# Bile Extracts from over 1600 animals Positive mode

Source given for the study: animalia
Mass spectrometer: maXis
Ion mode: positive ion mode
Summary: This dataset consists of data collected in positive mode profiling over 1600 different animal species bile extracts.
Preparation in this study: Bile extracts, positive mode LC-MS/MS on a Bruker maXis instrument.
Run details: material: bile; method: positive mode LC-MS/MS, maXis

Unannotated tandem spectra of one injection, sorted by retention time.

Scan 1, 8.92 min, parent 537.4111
537.412 999
534.397 88
535.405 77
535.345 76
535.444 71
534.431 65
284.335 64
264.270 34
534.355 30
148.005 29
484.251 28
98.105 24
285.347 23
189.060 23
249.153 23
303.019 22
535.589 22
299.882 22
121.105 21
255.151 21
532.449 21
149.026 21
533.456 21

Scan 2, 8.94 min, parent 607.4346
607.431 999
605.448 693
604.492 149
197.087 130
471.341 116
604.456 100
319.178 92
604.421 88
293.180 86
318.165 82
320.188 80
323.181 78
605.352 67
195.065 61
434.353 61
417.405 61
184.888 56
263.235 54
278.155 51
107.087 49
307.227 48
339.298 48
320.155 46
221.113 45
263.848 45
281.153 45
164.119 44
277.151 43
291.166 43

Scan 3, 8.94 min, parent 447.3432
149.027 999
445.343 106
121.106 98
150.033 98
445.379 97
447.345 96
109.070 91
444.350 77
167.036 71
413.360 57
135.118 50
282.228 48
431.254 47
360.303 46

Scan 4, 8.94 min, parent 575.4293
575.427 999
573.422 220
265.132 52
325.305 51
573.284 46
261.151 42
289.147 36
506.397 31
317.182 27
573.180 26
233.079 26
529.458 25
573.574 24
275.135 23
136.142 22
572.412 20
220.121 20
184.874 19
109.109 19
293.138 19
305.175 18
399.355 18
148.001 18
147.128 18
191.057 18
347.249 18
193.046 17
100.106 17
125.103 17
260.150 17
421.356 17

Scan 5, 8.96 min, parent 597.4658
597.468 999
317.171 359
315.155 279
411.358 182
412.365 86
595.453 58
316.157 34
313.198 33
595.401 27
595.366 16
594.606 14
594.412 14
119.085 13
594.519 13
314.210 12
412.305 12
594.446 12
411.273 10
301.110 10
264.272 10
225.094 9
301.141 9
163.154 9
343.208 9
183.101 9
283.269 8
411.187 8
413.371 7
217.114 7
314.179 7
95.090 7
125.095 7
318.196 7
339.217 7
305.196 7
109.104 6

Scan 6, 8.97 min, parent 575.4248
575.424 999
573.417 122
265.142 67
275.121 37
135.119 22
572.541 22
572.456 21
325.304 20
179.112 18
291.205 18
210.103 16
291.137 15
317.167 15
265.098 14
252.135 14
123.016 14
158.972 14
183.145 14
169.109 14
261.160 14
197.077 13
153.055 13

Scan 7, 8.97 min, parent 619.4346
619.438 999
617.436 836
540.006 445
209.083 225
616.419 159
477.982 141
393.974 130
558.023 106
475.993 98
351.960 88
277.153 84
455.980 80
331.949 73
413.968 62
289.946 60
249.142 52
333.195 50
250.896 44
353.946 43
313.182 42
210.113 41
125.996 40
414.968 39
540.965 39
415.950 37
412.361 37
269.931 35
541.011 33
616.495 33
207.948 32
333.151 32
457.979 31
549.371 31
245.936 30
455.930 30
287.946 30

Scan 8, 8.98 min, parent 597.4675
597.470 999
317.174 248
411.359 127
315.157 90
412.363 69
313.190 48
595.416 47
595.484 40
594.456 35
595.362 24
255.165 22
531.364 19
594.568 17
311.270 17
226.953 17
158.965 17
595.600 15
411.254 15
311.297 14
343.193 14
316.150 14
301.183 13
210.185 13
313.153 13
139.141 13
343.225 12
431.345 12
528.327 12
317.075 12
341.204 12
267.139 12
299.162 12
97.105 11
594.380 11
191.078 11
264.269 11

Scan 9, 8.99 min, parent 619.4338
617.447 999
540.005 787
619.434 669
558.019 356
477.989 267
616.429 257
333.199 256
209.081 219
475.997 177
331.956 128
455.993 121
393.979 112
287.952 111
415.976 104
277.156 99
557.963 99
413.982 95
475.952 95
540.985 82
416.959 76
457.974 75
617.337 73
616.309 70
249.153 69
395.961 69
313.181 66
617.560 65
541.013 64
264.265 64
289.947 64
616.365 61
335.180 57
559.448 54
337.104 54
269.948 53
315.169 53

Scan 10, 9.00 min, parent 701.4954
701.494 999
417.220 280
699.492 185
184.072 116
415.204 105
698.495 98
631.442 70
698.982 54
243.139 50
418.227 49
699.376 48
416.210 43
418.179 42
419.244 40
289.107 40
698.439 38
411.332 30
417.134 30
203.119 29
303.153 28
504.543 27
387.206 26
312.305 24
162.104 24
458.234 24
479.384 23
337.110 23
633.449 23
109.108 22
371.079 22
405.182 22
165.098 21
293.105 21
415.246 21
630.447 21
443.358 21

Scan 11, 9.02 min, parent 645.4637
645.469 999
333.166 476
643.457 251
331.148 118
334.168 104
389.223 67
333.095 65
443.345 59
359.187 59
643.329 53
335.185 47
361.194 44
137.048 35
361.223 33
642.491 33
332.149 32
363.199 32
364.209 29
350.218 27
230.152 25
642.437 23
252.889 23
298.272 22
99.048 22
489.379 22
184.098 22
265.099 22
360.215 21
443.308 21
233.064 21
335.142 21
107.088 20
262.145 20
476.402 20
575.436 19
335.217 19

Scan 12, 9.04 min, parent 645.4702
645.466 999
643.449 349
333.162 205
233.081 133
331.154 86
264.269 47
361.197 43
642.436 40
642.516 37
334.164 31
335.177 29
579.435 28
642.478 26
234.085 26
443.334 25
265.112 24
585.428 24
359.175 24
363.223 22
282.274 22
233.026 21
333.075 20
209.102 19
137.048 17
149.129 17
375.186 17
412.349 17
507.392 17
333.122 17
411.365 16
122.102 16
276.130 15
477.401 15
575.478 15
643.331 15
321.872 15

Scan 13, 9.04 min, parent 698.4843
695.504 999
696.504 760
417.218 505
696.445 481
695.386 460
696.570 343
269.144 332
643.422 318
678.601 318
696.398 295
418.202 253
560.423 248
694.524 241
173.153 237
311.251 226
245.125 223
696.624 219
678.452 214
377.230 210
515.318 210
561.422 210
565.446 205
415.202 196
629.423 196
559.414 194
227.115 185
680.493 185
401.208 176
161.136 167
624.484 167
425.051 160
576.500 160
181.154 158
439.318 158
499.220 158
695.626 156

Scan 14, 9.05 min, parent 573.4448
261.145 999
573.443 207
262.153 143
261.069 33
263.148 29
571.454 29
570.473 27
275.164 25
570.590 20
289.177 19
275.136 18
571.417 14
201.103 13
261.047 12
289.147 11
107.090 11
317.191 11
163.114 11
291.185 10
133.105 10
179.149 10
317.212 10

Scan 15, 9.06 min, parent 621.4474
621.447 999
211.095 100
540.008 80
619.441 73
433.337 57
477.988 50
558.017 44
209.081 33
455.981 27
434.348 25
393.969 23
475.998 21
307.187 17
618.481 16
331.958 16
212.104 15
411.365 14
618.441 13
413.982 11
415.964 11
373.941 9
451.356 9
541.007 9
395.944 8
351.959 8
475.959 8
559.024 7
290.924 7
557.896 7
495.998 7
249.138 7
540.974 7
213.100 6
349.964 6
457.953 6
125.991 6

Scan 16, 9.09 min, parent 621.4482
621.448 999
540.005 121
211.096 100
619.445 78
433.341 67
477.990 65
558.013 35
393.965 32
209.080 31
455.993 27
475.989 23
413.974 23
331.958 19
307.189 18
451.354 18
434.349 17
415.971 17
618.442 16
618.491 16
539.942 14
541.008 13
212.091 12
434.300 12
289.932 10
308.187 10
433.283 10
268.990 9
452.373 9
478.998 9
125.991 9
477.305 9
373.964 8
255.064 8
269.996 8
416.944 8
106.047 8

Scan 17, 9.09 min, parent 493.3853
381.260 999
493.385 830
269.137 389
382.258 226
270.138 76
491.423 60
223.134 58
490.395 57
491.337 49
491.389 46
383.278 41
453.794 36
319.757 34
381.170 31
226.895 30
269.102 29

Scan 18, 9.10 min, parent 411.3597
411.362 999
409.327 121
393.346 80
145.103 79
157.096 74
119.094 73
171.118 70
239.187 63
174.109 62
135.088 60
259.256 60
151.159 54
164.163 52
191.185 51
135.125 50
107.053 49
129.052 48
173.136 48
163.150 48
161.104 47

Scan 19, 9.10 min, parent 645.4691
645.468 999
643.439 567
233.076 307
333.166 216
334.165 57
234.084 56
331.150 55
233.019 37
335.179 36
264.277 27
363.214 27
137.038 25
360.198 25
411.361 25
361.205 24
359.184 24
642.552 21
643.615 21
332.219 19
642.459 19
319.182 19
335.150 19
333.100 18
121.095 17
334.117 17
336.185 17
558.437 15
579.433 15
501.373 15
132.089 15
417.391 15
289.155 15
443.354 15
246.119 14
309.126 14
507.390 14

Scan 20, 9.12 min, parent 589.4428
589.441 999
275.124 180
587.427 175
333.205 118
276.129 62
334.208 52
305.164 43
249.111 26
334.178 22
586.436 19
277.133 17
181.094 16
123.118 16
303.155 16
267.166 15
178.082 15
177.069 15
305.119 14
216.934 14
307.181 13
533.419 12
276.961 11
133.120 11
133.104 11
149.097 11
175.117 11
215.159 11
308.084 10

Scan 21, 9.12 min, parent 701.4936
701.497 999
417.223 392
699.482 298
418.226 188
698.500 100
415.217 95
401.228 87
415.181 69
698.545 69
416.209 64
643.428 62
417.107 46
698.386 40
419.235 39
226.949 39
644.440 38
634.482 35
184.076 34
631.425 32
699.589 32
499.371 31
221.112 30
633.479 30
697.490 29
125.098 29
399.205 28
631.485 28
337.112 26
338.105 25
161.020 24
233.083 24
390.159 24
261.135 23
109.110 23
128.119 23
247.127 22

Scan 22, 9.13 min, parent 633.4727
633.474 999
631.477 564
347.216 122
630.479 99
347.178 72
319.186 66
233.119 66
319.154 65
630.432 62
349.195 52
226.956 51
317.157 50
318.182 46
347.145 46
379.201 44
313.276 44
629.446 44
321.247 42
95.092 42
321.175 40
333.176 39
223.088 38
631.320 38
630.591 38
349.156 38
377.278 38
346.198 37
233.095 36
591.384 33
293.207 32
149.130 31
585.360 30
572.198 30
270.212 29
307.223 29
224.120 29

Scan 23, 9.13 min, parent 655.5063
655.512 999
653.490 863
399.213 234
653.357 87
345.206 84
411.371 50
338.105 48
411.340 45
375.266 40
341.315 38
589.418 38
371.191 36
261.114 35
373.198 35
588.413 35
97.108 34
219.095 34
317.209 34
652.486 34
371.149 33
375.175 33
331.144 32
402.226 31
215.114 30
317.160 30
302.189 30
357.202 28
159.140 28
401.214 28
270.250 28
376.316 28
652.533 27
95.079 26
374.213 26
519.384 26
225.095 26

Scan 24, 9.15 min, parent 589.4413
589.444 999
275.128 87
587.436 77
587.394 59
333.199 34
249.110 30
587.484 27
305.151 23
195.107 21
209.117 19
276.132 18
586.417 18
587.557 17
586.467 17
379.363 16
261.143 15
117.076 14
587.285 14
265.144 13
279.157 13
121.107 13
277.136 13
178.087 13
139.015 12
475.375 12
303.162 12
525.490 12
260.217 12

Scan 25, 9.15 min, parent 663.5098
663.514 999
351.251 273
661.503 188
660.484 107
660.531 100
407.278 92
379.215 90
337.110 62
352.247 59
264.272 53
313.279 49
661.348 45
351.185 41
408.275 36
184.901 33
381.220 33
205.079 31
211.095 31
337.063 30
291.226 30
348.193 29
475.373 29
338.114 27
495.245 27
165.091 26
480.381 26
409.270 25
363.276 25
645.426 25
119.102 24
309.091 24
407.238 24
267.119 23
352.155 23
255.148 23
351.115 23

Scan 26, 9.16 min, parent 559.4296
233.117 999
559.434 500
249.153 149
557.423 143
191.177 133
275.160 120
557.456 114
234.099 97
557.509 92
412.359 89
304.203 76
223.123 71
97.095 63
219.106 63
557.371 63
415.362 62
234.075 61
120.087 59
177.108 57
262.249 57
245.033 56
442.329 56
95.085 55
164.151 55
156.134 54
152.040 54
461.497 54

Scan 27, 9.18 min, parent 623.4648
211.097 999
623.470 391
621.452 369
539.993 224
477.987 167
395.364 150
393.971 99
558.014 93
475.996 88
621.880 81
212.100 78
620.494 71
455.966 54
455.985 53
353.952 52
209.074 49
351.965 49
331.945 47
413.976 43
211.040 41
557.946 41
415.963 39
210.078 37
289.934 37
396.368 35
541.008 33
315.156 33
411.363 31
147.118 30
393.887 29
133.104 27
414.947 27
189.118 27
245.938 26
288.926 26
226.952 25

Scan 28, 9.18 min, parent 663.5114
663.514 999
661.505 337
661.462 251
351.243 218
660.492 94
353.258 79
337.100 74
351.200 68
377.204 54
659.454 54
407.280 53
209.084 52
352.254 49
235.098 47
357.228 47
661.380 45
625.470 44
198.087 43
352.214 43
435.274 43
522.399 43
162.917 42
197.076 39
623.418 38
184.878 34
322.211 34
334.123 34
379.225 33
267.141 32
337.028 32
217.126 31
307.163 31
151.112 30
338.113 30
654.741 30
298.251 29

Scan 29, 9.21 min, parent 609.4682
609.471 999
607.459 128
606.468 78
279.235 38
211.091 30
197.082 29
301.139 25
285.140 23
607.370 22
495.265 20
297.142 20
223.129 19
252.173 19
153.094 19
279.263 19
313.279 19
328.235 19
267.074 18
337.178 18
112.125 18
118.087 17
158.970 17
151.153 17
321.248 17
161.130 17
589.375 17
548.333 16
589.424 16

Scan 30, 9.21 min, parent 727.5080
727.508 999
725.569 417
725.524 416
417.233 244
685.434 213
457.362 210
458.361 170
724.473 165
216.930 135
593.450 131
643.426 123
593.397 120
149.056 112
173.150 111
158.968 105
457.321 104
265.276 102
725.337 102
264.279 99
443.233 98
589.452 98
415.211 93
692.564 91
724.573 90
668.516 84
271.232 82
447.326 80
593.346 80
155.115 79
417.194 78
547.406 78
548.554 78
489.379 77
270.063 76
337.113 76
419.124 75

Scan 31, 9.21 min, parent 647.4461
645.469 999
647.454 779
333.163 181
337.099 170
644.454 155
264.269 140
233.086 91
334.176 68
391.209 64
234.075 55
195.098 47
164.923 45
385.291 44
208.094 42
235.086 41
307.155 39
282.279 37
347.191 37
513.376 36
348.277 35
361.200 34
577.443 34
265.268 33
225.112 31
385.183 31
211.091 31
645.266 30
393.199 29
612.431 29
319.160 29
645.341 28
531.387 28
315.148 27
328.243 27
644.540 27

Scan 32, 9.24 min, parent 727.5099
727.518 999
725.495 565
725.542 477
657.444 349
417.205 321
725.590 285
658.437 271
264.273 234
445.261 226
593.456 205
724.582 204
419.241 201
443.238 165
594.449 161
724.546 161
457.361 160
723.560 158
686.439 149
289.175 146
593.334 143
724.455 128
294.927 124
661.430 120
221.167 118
659.476 118
725.437 117
659.514 109
275.130 103
277.166 102
458.369 102
573.424 101
509.428 98
725.677 98
409.292 96
591.372 96
645.511 95

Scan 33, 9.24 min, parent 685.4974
401.227 999
685.493 392
402.219 137
683.480 100
403.229 76
399.219 64
401.080 33
263.163 23
629.468 22
375.193 20
682.519 20
457.349 20
361.198 20
402.149 18
615.472 17
385.195 17
515.409 16
555.412 15
169.125 14
683.656 14
216.196 14
271.142 14
137.066 13
173.058 13
617.483 13
646.412 13
301.160 13
152.122 12
170.110 12
629.422 12
120.096 12
455.286 12
401.339 12
404.230 12
321.239 12
391.251 12

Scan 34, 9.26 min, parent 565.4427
565.440 999
563.457 156
563.362 133
563.402 130
121.105 94
199.101 79
499.366 58
277.181 56
562.484 53
226.938 53
562.444 51
200.946 50
255.166 48
299.350 46
327.251 45
176.113 44
236.132 44
150.018 42
153.068 41
298.341 40
528.413 40

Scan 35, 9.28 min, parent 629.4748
317.171 999
629.471 274
318.173 164
315.155 77
627.452 57
319.225 40
319.188 39
345.208 27
317.094 24
316.158 22
626.504 19
343.188 19
347.216 15
347.160 14
626.436 13
348.197 12
355.071 12
301.135 11
346.193 10
319.144 10

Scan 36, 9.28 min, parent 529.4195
217.121 999
529.415 449
201.092 347
527.414 208
527.391 179
218.125 115
202.090 91
215.103 85
249.145 79
261.115 76
243.138 68
526.421 64
527.325 63
245.153 60
218.095 54
235.138 51
219.060 49
510.468 48
299.199 47
219.102 40
485.349 39
180.110 38
158.955 37
179.122 37

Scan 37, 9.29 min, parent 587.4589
587.453 999
261.147 801
275.164 791
585.440 583
262.149 284
275.095 167
333.209 164
276.168 151
305.169 147
273.138 107
261.104 102
303.200 84
584.468 84
317.152 79
527.398 73
179.189 70
289.178 63
305.129 60
412.351 60
509.307 60
155.100 60
277.143 59
308.206 59
135.007 58
489.349 58
125.097 57
245.198 55

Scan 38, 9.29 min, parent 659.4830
659.485 999
657.468 345
657.510 273
333.161 132
249.112 110
345.195 95
656.479 87
656.522 85
657.377 84
337.103 81
401.232 73
346.213 73
375.189 66
373.214 57
457.356 57
374.204 56
317.166 56
317.130 55
233.092 51
655.478 49
457.312 49
343.204 45
349.197 45
615.482 44
657.592 44
289.095 42
319.228 42
403.255 41
294.162 39
361.186 39
591.476 39
347.225 38
133.103 38
335.215 37
251.092 36
502.334 36

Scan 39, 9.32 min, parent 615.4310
615.427 999
315.157 444
613.476 289
333.206 253
315.126 151
612.484 147
331.191 133
560.486 125
333.172 119
305.172 109
303.144 101
301.143 98
317.164 89
329.177 86
612.350 70
109.080 69
302.143 66
273.157 61
286.141 61
561.506 60
613.614 60
107.092 60
161.118 60
286.009 60
399.297 60
197.100 57
319.191 57
135.122 57
233.111 56
304.142 55
350.249 55
400.261 54
299.200 53
547.368 53
319.232 52
345.173 51

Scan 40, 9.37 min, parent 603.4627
603.460 999
601.440 510
319.186 116
333.211 111
535.436 86
317.180 80
319.242 76
601.574 74
317.147 71
261.142 64
601.362 60
265.117 58
291.165 58
174.136 55
226.076 55
320.189 55
451.349 55
187.161 54
249.103 52
317.223 50
318.183 50
375.309 48
